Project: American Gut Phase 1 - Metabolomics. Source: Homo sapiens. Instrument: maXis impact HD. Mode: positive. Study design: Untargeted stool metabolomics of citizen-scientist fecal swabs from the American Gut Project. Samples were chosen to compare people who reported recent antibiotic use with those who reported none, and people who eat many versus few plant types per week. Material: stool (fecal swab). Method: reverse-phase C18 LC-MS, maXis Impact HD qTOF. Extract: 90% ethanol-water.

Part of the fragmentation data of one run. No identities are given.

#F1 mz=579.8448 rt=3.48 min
89.059 683
102.067 93
131.072 71
133.085 618
134.087 89
144.077 198
146.092 73
166.088 257
177.111 409
188.104 184
210.120 103
221.141 278
232.125 202
237.079 108
251.086 104
254.144 144
271.026 64
274.179 92
276.159 72
295.691 71
298.175 113
298.674 99
331.174 108
568.859 282
569.356 166
571.335 537
571.839 240
572.335 95
577.367 218
577.878 95
579.841 999

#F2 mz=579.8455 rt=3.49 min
89.060 816
131.069 75
133.086 939
144.077 311
155.106 83
166.091 270
177.114 573
178.118 80
188.106 150
193.051 86
210.116 278
221.140 158
232.131 271
237.076 83
254.145 408
265.161 105
276.156 205
298.159 112
327.200 74
505.293 75
506.302 69
568.860 149
569.365 262
571.339 757
571.836 453
572.329 207
572.821 91
577.369 195
577.817 101
577.868 140
578.289 71
579.843 999

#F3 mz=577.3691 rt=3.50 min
89.059 640
131.072 125
133.085 775
144.079 125
166.091 227
175.002 122
177.112 999
178.813 112
188.102 259
217.108 187
219.122 135
221.138 222
232.128 179
251.080 122
254.142 281
265.174 137
281.061 95
317.701 92
373.205 107
411.224 150
481.261 105
516.504 117
541.238 92
568.858 486
569.357 281
571.331 359
571.835 329
572.358 155
574.284 222
575.293 194
575.828 132
577.375 122

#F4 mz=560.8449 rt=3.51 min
80.052 159
87.045 106
89.060 999
102.067 288
103.037 74
109.057 78
124.084 110
133.086 974
134.090 81
135.099 85
155.101 223
159.108 78
177.113 691
197.102 94
199.125 364
208.136 101
221.139 143
225.126 76
230.153 76
243.149 113
267.217 101
283.145 85
287.156 81
303.160 170
305.176 94
309.187 90
334.074 87
346.141 90
349.097 78
359.096 92
515.154 92
533.252 99
549.315 90
553.819 76
558.267 115
558.587 87

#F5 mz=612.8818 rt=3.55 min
87.045 62
89.060 676
90.063 84
102.068 155
117.093 95
133.087 999
144.075 244
166.090 139
177.112 675
188.101 206
199.124 94
210.118 165
221.138 177
232.136 90
243.154 149
254.143 98
265.164 79
276.156 76
295.693 95
309.191 87
549.316 94
604.366 72
605.369 55
609.319 83
609.368 73
609.857 69
610.355 59
611.327 918
612.881 125

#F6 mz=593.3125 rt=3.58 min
89.061 21
120.072 20
133.087 34
140.076 23
153.072 25
166.090 24
177.113 61
178.897 28
183.104 23
199.135 29
202.106 24
207.050 23
211.121 27
219.123 20
226.005 20
289.041 20
303.122 21
323.256 19
343.163 155
343.849 26
344.171 31
344.958 26
345.190 20
363.090 19
374.796 42
395.197 19
445.194 23
537.972 19
545.716 38
551.076 19
590.316 20
590.390 52
591.241 23
591.280 48
591.329 44
593.313 999

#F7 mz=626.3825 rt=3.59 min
80.055 112
87.046 49
89.059 352
102.068 47
103.038 31
125.997 27
131.070 35
133.085 309
146.092 29
151.072 31
155.098 55
177.113 285
199.126 121
207.917 27
221.138 98
243.157 77
245.935 40
246.921 35
247.934 27
254.144 28
263.161 27
287.176 37
311.948 26
327.168 29
374.967 35
392.984 28
476.998 36
540.005 37
541.009 91
615.867 36
622.029 29
623.034 999
623.304 31
623.898 44
624.029 172
624.355 30

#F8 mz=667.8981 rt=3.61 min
80.057 70
87.046 103
89.058 586
90.064 68
113.058 59
133.087 497
134.090 98
144.077 126
175.099 121
177.113 137
210.116 84
221.136 163
243.124 96
247.090 62
265.170 62
318.660 71
397.245 75
648.420 143
656.908 297
657.291 89
657.401 185
659.386 337
659.900 143
660.391 127
660.924 65
665.426 101
665.906 129
667.900 999

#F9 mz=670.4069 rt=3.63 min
87.042 95
89.060 558
102.068 117
103.037 69
103.073 56
113.062 91
124.080 120
131.069 101
133.086 999
134.089 215
155.101 65
168.107 60
173.078 58
177.110 744
178.115 96
199.127 117
210.119 83
212.132 71
221.144 374
243.151 149
254.144 77
265.160 190
283.175 72
284.138 83
287.182 94
331.205 61
371.226 56
626.397 52
639.357 71
649.411 59
659.376 108
659.898 144
667.377 65
667.896 304
668.397 142
668.433 127

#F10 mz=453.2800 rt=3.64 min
80.055 59
86.918 78
87.045 141
89.059 923
90.061 65
97.068 54
102.067 259
110.940 76
111.065 51
124.082 181
133.087 999
144.078 265
146.087 56
150.905 54
155.099 90
166.086 119
168.108 70
173.108 88
177.114 228
185.054 67
188.104 171
203.076 53
210.121 85
215.129 84
219.130 112
221.138 160
232.128 62
243.148 76
265.164 90
266.165 60
283.180 124
290.171 59
295.109 56
345.199 62
400.099 57
437.229 74

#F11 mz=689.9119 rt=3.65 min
87.047 130
89.059 999
95.048 89
102.068 120
131.068 120
133.086 383
134.089 133
146.090 110
155.100 128
161.122 133
166.090 235
169.055 102
175.093 99
177.111 339
178.118 175
190.115 149
199.124 94
210.118 170
221.138 274
230.145 91
274.865 120
289.153 115
309.189 102
375.197 128
397.243 107
413.262 149
613.340 94
678.914 183
679.424 190
679.926 120
681.400 250
681.901 143
682.401 120
687.432 394
687.943 347
689.920 503

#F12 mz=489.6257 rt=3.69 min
80.056 123
87.042 220
89.061 937
124.081 119
131.071 158
133.085 999
144.078 399
155.103 146
159.053 101
166.091 277
175.093 168
177.112 380
188.103 234
205.091 76
210.116 136
212.130 76
232.132 119
254.153 80
260.102 78
265.144 154
276.156 164
287.177 78
295.699 107
298.175 88
319.138 347
431.223 171

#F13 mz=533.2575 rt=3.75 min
80.053 42
87.043 96
89.060 192
102.067 44
133.085 119
133.106 30
139.048 26
144.077 49
159.087 31
175.097 38
177.112 112
178.118 45
188.107 62
196.089 41
199.126 35
210.116 64
221.139 63
239.124 32
243.156 30
254.135 37
265.158 69
287.150 28
287.180 30
298.169 39
301.849 28
309.189 47
313.153 35
336.158 36
349.851 29
363.154 43
475.252 46
481.251 45
516.278 29
527.987 47
531.257 40
533.258 999

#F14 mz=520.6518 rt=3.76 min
80.057 87
87.045 132
88.970 67
89.059 832
102.067 411
117.091 76
124.080 284
133.085 999
134.089 75
144.077 96
146.094 178
155.066 57
155.099 232
165.088 64
166.086 153
168.105 155
177.110 675
178.113 115
186.119 80
188.106 73
190.123 107
199.126 420
217.113 65
221.138 348
223.146 56
230.146 58
233.796 73
239.147 100
248.803 68
251.096 65
254.140 73
265.165 90
309.184 57
310.186 58
410.934 54
517.937 114

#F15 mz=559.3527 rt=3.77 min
89.059 40
125.096 31
133.085 55
166.090 24
171.100 26
197.118 47
215.128 999
216.131 118
241.139 24
259.154 116
260.160 26
303.182 156
347.206 56
375.201 26
523.313 166
524.321 54
541.323 137
542.325 60
559.348 105

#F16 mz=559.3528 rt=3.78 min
89.061 76
97.101 26
133.085 113
177.113 29
197.119 39
215.129 999
216.133 85
241.151 22
259.152 124
260.161 23
303.182 151
304.183 24
347.207 51
435.263 26
523.306 147
524.317 35
541.323 189
542.323 53
557.310 123
557.646 56
559.354 84

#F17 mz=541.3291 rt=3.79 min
80.057 81
87.042 161
89.060 814
102.074 98
124.080 155
131.067 120
133.086 886
133.900 81
134.091 136
144.078 110
155.100 245
164.113 81
168.105 72
177.110 673
188.107 179
197.120 93
199.126 223
210.118 244
215.127 999
216.133 283
221.139 211
232.130 84
235.796 76
243.147 101
254.140 228
259.151 84
285.169 72
303.182 149
309.192 94
347.205 196
397.249 110
435.264 84
479.289 139
523.311 354
524.318 120
541.330 199

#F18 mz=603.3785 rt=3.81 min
89.061 95
133.087 92
177.114 48
197.113 23
198.118 23
215.127 999
216.129 155
241.142 33
259.155 180
260.162 25
285.171 30
303.181 161
347.205 52
391.232 39
567.338 125
568.343 51
585.344 211
586.357 58
603.376 209

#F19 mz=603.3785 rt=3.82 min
89.060 40
125.094 22
133.086 63
177.112 31
197.119 63
215.128 999
216.133 142
259.154 160
285.168 25
303.181 146
347.222 24
419.227 27
567.331 68
568.339 55
569.354 34
585.349 147
586.349 45
603.381 203

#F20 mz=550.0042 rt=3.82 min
80.054 263
89.059 303
90.063 78
102.067 204
126.095 74
133.064 141
133.084 999
134.090 116
144.074 70
146.093 177
155.102 400
155.194 70
164.104 97
168.088 72
169.078 72
177.111 740
188.112 74
199.125 101
206.774 65
209.107 72
210.114 188
212.109 72
214.122 78
221.137 156
223.161 67
254.146 82
283.176 118
287.178 93
290.912 65
313.036 93
314.867 74
327.179 78
359.110 67
406.215 65
485.291 89
547.315 107

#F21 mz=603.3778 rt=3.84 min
89.059 119
95.052 37
109.062 43
113.056 39
116.993 48
125.093 58
131.071 81
133.088 154
166.092 55
171.102 49
177.112 86
177.167 38
189.113 58
197.115 60
215.129 999
216.131 180
259.154 264
264.993 38
285.170 62
303.177 166
329.201 51
362.963 48
367.198 49
368.938 43
391.237 93
450.693 38
454.988 39
479.269 47
567.339 246
584.990 48
585.350 74
594.676 66
601.261 50
601.336 450
601.672 276
603.376 269

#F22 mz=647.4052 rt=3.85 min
87.045 24
89.058 90
133.086 129
197.118 45
215.128 999
216.132 130
217.133 31
241.142 22
259.156 181
260.155 23
303.184 38
304.189 26
347.204 113
611.359 96
629.379 105
630.377 31
647.403 216

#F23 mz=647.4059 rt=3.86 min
89.060 65
125.095 28
131.070 22
133.089 81
134.088 34
177.112 36
197.115 33
215.128 999
216.131 77
221.137 24
241.139 26
259.152 184
303.180 162
329.198 20
347.208 83
391.233 33
435.259 28
463.243 30
611.360 122
612.373 50
629.376 120
630.373 52
631.382 24
647.403 293

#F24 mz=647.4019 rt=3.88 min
89.058 38
133.086 128
147.114 25
153.935 25
175.095 37
186.110 32
188.107 27
189.108 30
197.115 65
215.128 999
216.132 76
216.875 26
218.087 23
241.143 45
259.154 147
260.161 23
291.124 23
303.184 85
304.181 77
309.199 34
331.174 27
347.200 50
391.234 39
435.259 23
463.240 34
503.450 25
510.186 28
581.064 26
611.354 75
612.375 27
629.428 26
630.401 23
643.412 27
644.000 31
645.708 28
647.401 157

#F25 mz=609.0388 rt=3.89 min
80.054 261
89.061 708
102.065 104
124.076 311
133.051 113
133.084 842
133.869 160
146.099 154
155.101 362
177.111 605
180.104 999
181.104 130
188.106 270
199.127 468
210.115 119
221.137 293
232.131 122
239.117 125
265.168 190
301.162 380
303.170 857
304.176 270
349.185 116
381.224 127
417.231 110
470.229 104
482.231 151
497.099 113
527.269 104
563.003 116
604.319 166
605.328 127
605.998 193
607.253 116
607.318 136
607.369 139

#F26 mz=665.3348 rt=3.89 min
89.060 58
109.065 50
115.075 82
133.087 39
144.032 45
166.040 59
185.116 64
189.034 35
209.126 55
211.080 41
215.132 101
280.691 39
302.216 46
342.690 50
343.145 35
346.882 41
363.206 49
452.211 35
464.221 40
466.753 36
481.121 42
483.257 39
586.414 77
607.330 83
621.373 44
622.018 39
622.058 46
629.395 47
632.517 39
642.616 45
646.369 36
647.337 65
662.393 77
662.880 40
663.278 37
665.335 999

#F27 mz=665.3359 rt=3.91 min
83.052 76
84.020 56
93.070 67
110.975 83
123.082 63
155.094 72
164.105 58
173.132 58
175.095 70
185.120 95
228.920 60
239.038 67
249.132 90
315.153 56
325.059 63
340.260 86
341.114 79
359.223 76
391.157 60
398.200 58
435.199 100
437.232 60
499.185 65
518.217 70
565.101 81
583.318 60
585.257 100
587.263 56
597.049 70
607.327 192
608.352 65
645.861 74
651.028 58
663.033 97
663.373 169
665.338 999

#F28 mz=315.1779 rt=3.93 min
109.105 51
121.073 58
153.020 61
161.025 35
165.168 42
168.082 29
170.095 43
171.017 43
171.124 35
174.093 36
183.090 49
185.029 62
195.091 40
199.128 32
201.104 39
201.135 51
202.118 57
205.156 42
209.899 49
213.982 40
229.133 208
255.233 29
257.127 78
262.141 33
263.163 22
271.147 57
288.150 35
289.150 51
293.243 38
299.111 38
299.157 40
315.177 999

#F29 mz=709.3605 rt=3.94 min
81.033 78
89.060 136
99.079 78
117.092 83
123.148 68
133.086 151
146.095 83
199.096 73
215.132 85
245.164 105
260.024 73
285.188 73
305.205 63
321.137 90
324.907 63
345.203 68
346.923 87
380.832 117
471.150 80
494.252 66
513.209 70
529.605 78
540.157 126
560.692 73
601.339 70
607.299 63
608.316 63
651.366 102
653.266 90
653.381 95
662.653 92
706.398 177
706.922 78
707.375 117
707.445 83
709.363 999

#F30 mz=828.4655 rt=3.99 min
81.070 31
90.064 43
103.043 40
121.068 40
133.067 53
143.069 33
153.087 41
155.086 33
194.125 37
201.113 32
209.153 48
221.129 31
248.135 37
260.162 38
265.167 33
288.251 41
290.745 38
315.167 35
365.146 38
447.517 35
488.798 31
510.805 50
531.175 31
603.092 31
681.164 52
687.889 35
717.409 35
729.300 58
752.492 31
783.866 41
809.032 32
824.504 51
824.577 36
825.275 32
825.479 74
828.466 999

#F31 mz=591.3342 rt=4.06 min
89.059 171
102.067 71
117.088 34
124.083 43
133.085 144
146.099 33
166.092 30
168.105 32
177.110 185
199.133 116
201.115 30
211.132 28
215.952 33
221.138 48
251.814 27
269.227 41
299.139 38
317.200 31
333.183 109
334.183 33
344.166 38
346.191 107
348.212 44
419.231 32
422.232 44
427.202 28
451.227 28
464.219 153
465.225 116
466.231 46
529.328 29
588.357 30
588.396 35
588.830 34
589.305 123
591.331 999

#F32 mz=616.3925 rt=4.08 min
87.045 331
89.060 690
133.085 977
177.112 427
178.119 230
199.139 247
204.974 303
212.915 544
221.140 354
229.144 909
229.926 399
243.937 432
245.937 528
246.918 427
247.933 432
250.938 286
273.170 292
274.929 241
285.949 342
287.950 275
289.944 466
291.934 230
311.946 253
329.961 253
331.949 674
351.957 365
373.962 281
393.975 477
413.976 230
415.963 236
475.995 247
490.348 264
540.010 483
569.296 225
595.372 253
616.401 999

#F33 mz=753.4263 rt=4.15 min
80.059 43
105.032 39
112.046 32
131.076 39
133.084 60
146.052 36
147.120 37
171.029 39
173.067 39
177.113 116
193.123 38
203.109 32
221.065 39
229.145 57
230.148 105
258.129 32
269.129 38
273.180 32
283.150 41
301.151 75
326.125 32
429.745 41
437.253 32
445.175 33
446.204 41
470.900 38
497.251 42
532.649 34
579.004 33
672.371 37
707.050 39
712.402 46
749.478 46
750.492 79
751.386 42
753.426 999

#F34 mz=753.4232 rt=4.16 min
82.065 51
99.044 64
129.066 49
151.099 72
153.093 70
161.093 62
174.004 62
183.080 51
235.109 61
241.118 70
252.071 70
270.961 53
285.149 49
285.175 51
287.340 49
291.169 53
299.154 74
330.308 83
337.214 78
344.711 62
436.782 49
450.206 49
464.231 76
465.204 79
542.827 49
551.316 57
563.151 61
566.295 62
579.294 59
583.007 87
652.280 61
739.087 53
749.334 68
749.925 53
751.301 97
753.426 999

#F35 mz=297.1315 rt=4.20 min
79.054 55
95.086 85
124.076 48
131.048 35
147.067 46
163.151 41
169.060 45
183.138 53
198.880 40
215.065 37
236.138 41
237.105 110
237.232 32
242.949 50
252.950 61
253.137 43
261.224 32
267.930 45
279.217 43
282.063 40
282.130 45
295.147 110
297.133 999

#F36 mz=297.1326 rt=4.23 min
92.129 103
95.086 65
109.107 88
110.058 82
123.115 62
125.078 50
152.070 82
156.108 65
197.062 73
197.085 115
210.117 53
223.133 71
235.121 76
236.969 76
237.111 79
245.152 53
273.157 73
277.094 71
279.045 73
295.066 56
295.159 138
297.133 999

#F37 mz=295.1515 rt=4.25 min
79.054 56
80.050 45
145.098 45
154.135 56
171.130 49
175.104 43
181.101 34
210.917 47
213.147 49
227.181 56
228.013 71
235.130 62
237.112 41
256.153 36
263.707 81
265.060 88
272.140 36
293.170 79
295.153 999

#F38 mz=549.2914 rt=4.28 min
89.058 129
95.086 70
119.087 52
123.118 61
126.983 45
129.102 52
133.084 91
143.107 59
177.111 70
179.103 77
187.078 59
199.130 108
202.185 54
210.129 56
232.141 75
257.982 49
301.161 54
302.158 49
305.176 71
307.153 65
315.021 49
346.144 49
358.283 49
376.222 68
413.242 59
459.274 61
467.178 54
491.283 77
529.346 47
530.326 59
535.634 77
546.274 51
546.339 73
547.299 89
547.335 141
549.288 999

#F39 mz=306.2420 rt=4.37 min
80.050 35
85.064 27
88.047 25
133.100 34
170.157 27
178.112 19
186.926 27
214.216 28
215.132 18
236.041 32
247.131 40
263.900 21
287.147 22
294.866 19
304.193 30
306.245 999

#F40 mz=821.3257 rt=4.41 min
85.931 97
107.085 65
143.105 92
155.097 92
175.116 80
193.050 120
194.103 85
222.109 72
237.084 107
251.151 137
259.135 102
269.106 67
299.143 152
370.170 70
384.013 77
385.090 100
386.096 100
410.079 67
419.229 95
467.091 65
467.255 90
488.218 112
502.307 65
509.050 125
523.012 70
553.228 85
619.301 72
684.384 80
726.278 95
738.530 72
777.297 72
791.266 75
805.968 75
807.453 67
819.415 90
821.322 999
